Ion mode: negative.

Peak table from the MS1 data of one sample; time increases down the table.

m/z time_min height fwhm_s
979.793 15.87 5.3e1 13
742.508 15.87 2.2e1 3
145.931 15.87 1.3e1 5
655.536 15.87 1.1e1 3
952.784 15.88 2.7e1 6
871.668 15.89 1.4e1 4
395.266 15.90 4.6e1 19
926.246 15.90 2.4e1 3
383.724 15.90 2.2e1 7
951.792 15.91 4.4e1 15
136.899 15.91 1.3e1 12
197.869 15.92 1.8e1 4
485.295 15.93 4.2e1 12
293.187 15.93 3.3e1 3
466.347 15.93 2.6e1 3
712.509 15.93 1.8e1 4
169.879 15.93 1.6e1 14
184.871 15.94 4.9e1 24
1133.876 15.94 4.7e1 6
669.516 15.94 3.5e1 5
125.933 15.95 5.5e1 70
925.235 15.95 3.7e1 5
114.940 15.95 3.6e1 5
118.931 15.95 3.2e1 18
667.520 15.95 2.8e1 5
763.588 15.95 2.7e1 7
573.436 15.95 2.1e1 4
714.194 15.96 2.6e1 13
325.189 15.96 1.8e1 5
697.501 15.97 4.6e1 13
741.480 15.97 3.0e1 7
467.326 15.97 7.1e1 8
979.805 15.97 4.9e1 3
283.788 15.98 2.2e1 4
183.870 15.98 1.3e1 6
479.372 15.99 3.2e1 7
806.627 16.00 2.9e1 6
145.926 16.00 1.1e1 2
710.486 16.01 1.5e1 5
966.815 16.02 5.7e1 10
980.797 16.02 4.7e1 4
437.348 16.02 3.7e1 3
701.530 16.02 2.5e1 10
263.170 16.02 1.9e1 6
174.870 16.02 1.6e1 7
1135.853 16.02 3.4e1 6
167.877 16.02 9.1e0 4
1121.889 16.04 5.3e1 13
1147.869 16.04 1.6e1 5
1048.810 16.04 1.3e1 6
480.355 16.04 1.1e1 4
713.185 16.05 3.0e1 9
1047.781 16.05 1.9e1 10
670.515 16.05 1.9e1 3
733.485 16.05 1.4e1 6
965.817 16.06 6.6e1 6
102.939 16.06 3.0e1 10
764.598 16.06 2.3e1 4
283.784 16.06 2.3e1 11
325.189 16.06 2.1e1 8
515.330 16.07 4.2e1 4
197.862 16.07 1.9e1 5
1091.853 16.07 1.7e1 4
521.336 16.08 5.5e1 3
741.488 16.08 2.7e1 4
887.690 16.08 1.6e1 5
637.155 16.08 1.1e1 4
479.359 16.08 3.0e1 3
198.869 16.08 2.8e1 28
982.838 16.08 1.4e1 6
160.921 16.08 1.2e1 9
1006.790 16.08 8.1e0 2
1135.876 16.09 3.6e1 5
134.900 16.09 3.1e1 15
998.808 16.09 1.8e1 4
807.633 16.09 1.7e1 5
424.386 16.10 4.3e1 4
915.693 16.11 2.9e1 9
806.647 16.11 2.9e1 4
981.786 16.11 2.7e1 6
699.540 16.11 2.2e1 5
572.429 16.12 3.8e1 5
452.340 16.12 3.3e1 3
114.941 16.12 3.3e1 11
670.523 16.12 2.2e1 6
126.936 16.12 1.5e1 8
383.711 16.12 1.3e1 8
355.167 16.12 1.3e1 3
1123.793 16.12 1.1e1 6
805.633 16.13 4.6e1 27
641.462 16.13 3.0e1 3
1066.772 16.13 9.1e0 4
437.351 16.13 3.6e1 4
805.644 16.14 4.5e1 4
485.295 16.14 4.4e1 8
293.183 16.14 3.6e1 3
691.550 16.14 2.3e1 4
714.544 16.15 1.1e1 6
641.440 16.16 2.1e1 4
145.929 16.16 1.7e1 6
395.279 16.17 4.8e1 5
1107.834 16.17 2.8e1 6
142.945 16.17 1.5e1 5
1173.806 16.18 1.6e1 4
1129.844 16.18 1.2e1 3
967.803 16.19 3.3e1 6
274.799 16.19 2.0e1 5
966.821 16.20 6.1e1 8
998.826 16.20 1.7e1 6
1010.791 16.20 1.2e1 4
966.806 16.21 7.1e1 9
125.933 16.21 4.7e1 19
136.897 16.21 1.8e1 7
1047.807 16.21 1.8e1 3
872.693 16.21 1.6e1 4
739.458 16.21 1.4e1 5
1105.872 16.22 4.7e1 5
197.862 16.22 1.5e1 7
1099.848 16.22 1.0e1 3
763.590 16.23 3.0e1 14
831.626 16.23 2.0e1 5
1440.043 16.23 1.7e1 7
1034.787 16.23 1.4e1 5
102.940 16.24 3.2e1 9
409.279 16.24 2.9e1 3
1441.023 16.24 1.9e1 5
713.188 16.24 2.7e1 5
686.510 16.24 2.3e1 6
101.936 16.25 7.1e1 100
979.792 16.25 7.0e1 19
102.936 16.25 2.7e1 6
698.503 16.25 2.6e1 3
682.493 16.25 7.1e0 5
951.782 16.26 5.9e1 6
466.353 16.26 3.2e1 13
1147.863 16.26 2.8e1 5
859.604 16.26 1.4e1 6
901.700 16.27 4.6e1 11
201.864 16.27 4.6e1 33
509.352 16.27 1.8e1 5
983.786 16.27 1.1e1 7
981.795 16.28 3.9e1 5
1117.877 16.28 1.7e1 4
202.860 16.28 1.6e1 5
671.523 16.28 1.4e1 6
715.464 16.28 1.1e1 3
113.930 16.29 6.0e1 66
981.809 16.29 3.5e1 11
114.937 16.29 3.2e1 8
998.800 16.29 3.1e1 6
1091.850 16.29 3.0e1 12
263.173 16.29 1.9e1 4
1157.862 16.29 1.5e1 5
1027.786 16.29 1.0e1 4
437.349 16.30 4.2e1 4
118.932 16.30 2.8e1 4
197.860 16.30 1.9e1 4
132.931 16.30 1.4e1 8
805.633 16.30 4.5e1 9
705.496 16.31 4.4e1 7
764.585 16.31 2.4e1 6
1048.782 16.31 2.3e1 8
198.869 16.31 1.9e1 6
1062.808 16.31 1.6e1 5
126.934 16.31 1.4e1 4
783.449 16.32 3.1e1 6
803.600 16.32 1.2e1 5
453.345 16.33 4.6e1 10
409.276 16.33 2.6e1 3
1149.846 16.33 1.4e1 4
445.090 16.34 5.6e1 5
395.272 16.34 3.7e1 5
697.500 16.35 6.1e1 11
293.188 16.35 2.7e1 4
628.456 16.35 5.1e1 4
669.521 16.35 4.4e1 3
1115.830 16.35 8.7e0 7
635.263 16.36 6.9e1 3
625.268 16.36 4.4e1 3
674.275 16.36 3.2e1 3
651.250 16.36 3.1e1 2
641.431 16.36 2.5e1 2
851.455 16.36 1.4e1 6
621.274 16.37 6.2e1 5
1211.575 16.37 3.3e1 3
1122.885 16.37 3.2e1 9
620.274 16.37 1.8e1 3
449.319 16.37 1.5e1 6
931.675 16.37 1.3e1 4
719.268 16.38 2.4e1 3
789.198 16.38 1.8e1 6
1442.041 16.38 1.4e1 12
1225.873 16.39 1.8e1 3
667.531 16.39 1.7e1 6
1101.822 16.40 1.7e1 2
1105.864 16.41 5.6e1 9
1025.484 16.41 3.1e1 4
760.627 16.41 1.6e1 6
801.438 16.41 4.6e1 4
485.298 16.41 4.3e1 5
